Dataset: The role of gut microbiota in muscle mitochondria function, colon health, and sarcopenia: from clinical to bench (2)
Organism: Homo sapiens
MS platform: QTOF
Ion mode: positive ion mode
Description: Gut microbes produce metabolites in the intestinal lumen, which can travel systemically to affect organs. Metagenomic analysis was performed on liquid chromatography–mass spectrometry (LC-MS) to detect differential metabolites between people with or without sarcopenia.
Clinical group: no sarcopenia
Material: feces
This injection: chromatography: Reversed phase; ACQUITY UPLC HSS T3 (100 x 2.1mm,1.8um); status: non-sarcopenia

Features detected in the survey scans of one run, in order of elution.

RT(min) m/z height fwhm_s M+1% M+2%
4.22 107.967 3.5e2 11 - -
4.23 381.200 5.9e2 3 - -
4.23 195.138 4.9e2 24 - -
4.23 311.145 4.5e2 13 - -
4.24 194.118 7.0e2 3 - -
4.24 387.264 5.9e2 3 - -
4.24 197.153 4.5e2 14 - -
4.24 79.055 3.5e2 9 - -
4.25 211.147 4.6e2 2 - -
4.25 635.306 7.8e2 5 - -
4.25 237.148 7.4e2 31 - -
4.25 252.160 6.7e2 2 - -
4.25 667.331 5.3e2 4 - -
4.25 267.158 3.8e2 6 - -
4.25 107.086 2.8e2 7 - -
4.26 434.207 6.4e2 3 - -
4.26 299.012 4.1e2 2 - -
4.26 97.065 3.8e2 4 - -
4.27 334.164 7.5e2 3 - -
4.27 509.313 4.5e2 2 - -
4.27 655.351 4.0e2 2 - -
4.27 223.026 3.1e2 2 - -
4.28 141.023 5.3e2 2 - -
4.28 265.023 4.3e2 2 - -
4.28 102.969 3.9e2 14 - -
4.29 511.790 4.7e2 2 - -
4.30 468.248 6.7e2 5 - -
4.30 69.995 3.8e2 25 - -
4.30 677.363 3.7e2 3 - -
4.34 101.096 7.3e2 8 - -
4.34 699.376 4.6e2 3 68 -
4.35 201.087 7.0e2 7 - -
4.35 491.260 7.2e2 3 - -
4.36 83.086 6.5e2 10 - -
4.36 245.124 5.0e2 6 - -
4.36 323.192 3.0e2 3 - -
4.37 57.071 6.4e2 7 - -
4.37 353.207 6.4e2 4 - -
4.37 264.076 6.0e2 7 - -
4.37 343.103 5.5e2 7 - -
4.37 194.118 4.3e2 2 - -
4.37 107.967 3.2e2 21 - -
4.39 55.055 6.1e2 8 - -
4.39 721.389 4.6e2 3 73 -
4.39 99.980 3.9e2 14 - -
4.39 283.083 3.1e2 4 - -
4.39 108.075 2.8e2 5 - -
4.40 434.207 4.2e2 3 - -
4.40 323.186 3.2e2 4 - -
4.40 307.152 2.5e2 3 - -
4.40 130.160 4.3e2 33 - -
4.41 436.222 6.0e2 2 - -
4.41 743.401 3.9e2 2 - -
4.41 748.913 3.0e2 2 - -
4.41 269.137 3.0e2 2 - -
4.41 319.155 2.9e2 5 - -
4.42 302.986 5.3e2 2 - -
4.43 507.254 5.5e2 2 - -
4.43 609.327 5.3e2 3 - -
4.43 667.332 4.8e2 2 - -
4.44 375.189 3.8e2 5 - -
4.44 195.138 3.4e2 3 - -
4.44 311.146 3.3e2 3 - -
4.45 210.112 8.5e2 7 - -
4.45 377.144 6.9e2 3 - -
4.45 335.196 6.1e2 3 - -
4.45 765.414 4.4e2 2 - -
4.45 159.992 2.4e2 4 - -
4.45 367.209 2.4e2 3 - -
4.48 135.098 6.6e2 3 - -
4.48 134.091 5.0e2 4 - -
4.48 282.211 3.9e2 2 - -
4.49 162.087 7.7e2 3 - -
4.49 495.281 7.3e2 2 - -
4.49 472.292 5.9e2 2 - -
4.49 180.081 2.8e2 2 - -
4.49 306.264 7.1e2 3 - -
4.49 258.129 4.4e2 2 - -
4.52 806.964 7.7e2 4 95 -
4.52 332.207 4.1e2 13 - -
4.52 543.989 3.8e2 3 - -
4.52 95.049 3.4e2 11 - -
4.52 335.196 3.2e2 5 - -
4.53 339.189 8.4e2 3 - -
4.53 314.159 7.0e2 3 - -
4.53 365.193 3.7e2 8 - -
4.53 381.188 2.8e2 7 - -
4.54 491.260 4.9e2 2 - -
4.54 828.976 6.3e2 3 72 -
4.54 277.141 4.6e2 39 - -
4.54 558.663 4.4e2 2 72 -
4.54 419.216 3.9e2 2 - -
4.54 199.133 3.5e2 4 - -
4.54 175.028 2.8e2 6 - -
4.54 251.163 2.8e2 3 - -
4.55 826.499 8.4e2 3 80 -
4.55 337.162 5.0e2 13 - -
4.55 255.159 4.8e2 10 - -
4.55 239.126 3.8e2 11 - -
4.55 179.106 3.2e2 8 - -
4.55 127.075 3.1e2 3 - -
4.56 418.211 8.3e2 5 - -
4.56 235.132 6.7e2 14 - -
4.56 227.127 4.2e2 17 - -
4.56 99.044 3.9e2 9 - -
4.56 213.149 3.6e2 9 - -
4.56 338.967 3.4e2 6 - -
4.56 325.200 3.3e2 7 - -
4.56 269.174 3.2e2 4 - -
4.57 408.164 6.9e2 2 - -
4.57 224.092 6.6e2 4 - -
4.57 413.120 6.4e2 2 - -
4.57 323.185 3.9e2 10 - -
4.57 262.982 3.4e2 8 - -
4.57 241.144 3.2e2 5 - -
4.58 371.158 5.1e2 6 - -
4.58 395.240 5.1e2 3 - -
4.58 349.176 5.0e2 4 - -
4.58 848.511 4.8e2 7 103 -
4.58 309.167 4.0e2 11 - -
4.58 291.195 2.9e2 2 - -
4.59 373.173 8.7e2 5 - -
4.59 850.988 4.9e2 5 86 -
4.59 305.185 4.7e2 5 - -
4.59 367.209 4.4e2 9 - -
4.59 339.179 3.2e2 5 - -
4.59 317.150 4.7e2 2 - -
4.60 333.040 8.5e2 2 - -
4.60 257.009 8.5e2 4 - -
4.60 337.132 5.7e2 2 - -
4.60 377.169 5.3e2 2 - -
4.61 357.117 5.5e2 3 - -
4.61 873.000 4.9e2 3 - -
4.61 409.026 4.8e2 2 - -
4.61 381.158 4.7e2 2 - -
4.61 332.995 4.1e2 4 - -
4.61 870.525 4.0e2 3 98 -
4.61 95.086 3.9e2 7 - -
4.61 301.155 3.9e2 3 - -
4.61 233.049 3.8e2 2 - -
4.61 69.995 3.4e2 7 - -
4.62 224.186 6.4e2 4 - -
4.62 245.115 5.8e2 5 - -
4.62 133.086 4.6e2 3 - -
4.62 194.081 4.3e2 2 - -
4.63 405.274 6.5e2 3 - -
4.64 151.096 8.9e2 5 - -
4.64 267.158 4.6e2 10 - -
4.64 193.122 3.3e2 8 - -
4.64 369.223 4.4e2 3 - -
4.64 645.322 4.3e2 3 - -
4.64 197.117 4.1e2 10 - -
4.64 237.110 3.9e2 10 - -
4.65 307.152 3.7e2 6 - -
4.66 391.183 7.0e2 3 - -
4.66 507.234 6.9e2 2 - -
4.66 251.163 4.4e2 2 - -
4.66 349.198 4.1e2 10 - -
4.66 262.981 3.2e2 3 - -
4.66 102.969 3.0e2 4 - -
4.67 157.974 4.3e2 39 - -
4.67 303.135 3.4e2 2 - -
4.67 114.949 2.9e2 2 - -
4.69 155.047 5.7e2 2 - -
4.69 613.298 5.5e2 4 - -
4.69 127.015 4.9e2 2 - -
4.69 316.144 3.1e2 4 - -
4.71 317.152 6.0e2 6 - -
4.74 303.134 4.7e2 2 - -
4.75 319.165 8.0e2 3 - -
4.75 341.147 4.2e2 2 - -
4.76 647.340 7.9e2 5 - -
4.77 338.967 3.6e2 2 - -
4.79 130.160 4.0e2 3 - -
4.80 196.097 8.8e2 2 - -
4.80 641.352 8.3e2 2 - -
4.80 359.133 7.5e2 3 - -
4.80 303.170 3.7e2 2 - -
4.80 375.190 3.4e2 3 - -
4.81 114.948 3.0e2 13 - -
4.82 621.327 5.9e2 7 - -
4.84 82.998 4.0e2 68 - -
4.86 155.975 3.1e2 6 - -
4.86 249.146 2.6e2 4 - -
4.87 212.128 7.5e2 5 - -
4.87 322.105 3.8e2 2 - -
4.87 199.133 3.7e2 7 - -
4.87 127.075 3.1e2 5 - -
4.88 318.167 7.0e2 2 - -
4.89 261.101 3.5e2 19 - -
4.89 277.141 2.8e2 6 - -
4.89 95.049 3.3e2 6 - -
4.90 186.118 4.6e2 86 - -
4.92 367.209 6.5e2 6 - -
4.92 373.172 4.2e2 2 - -
4.92 99.980 4.0e2 22 - -
4.93 301.155 6.4e2 2 - -
4.94 209.105 6.2e2 3 - -
4.94 232.095 6.4e2 6 - -
4.94 255.159 4.2e2 28 - -
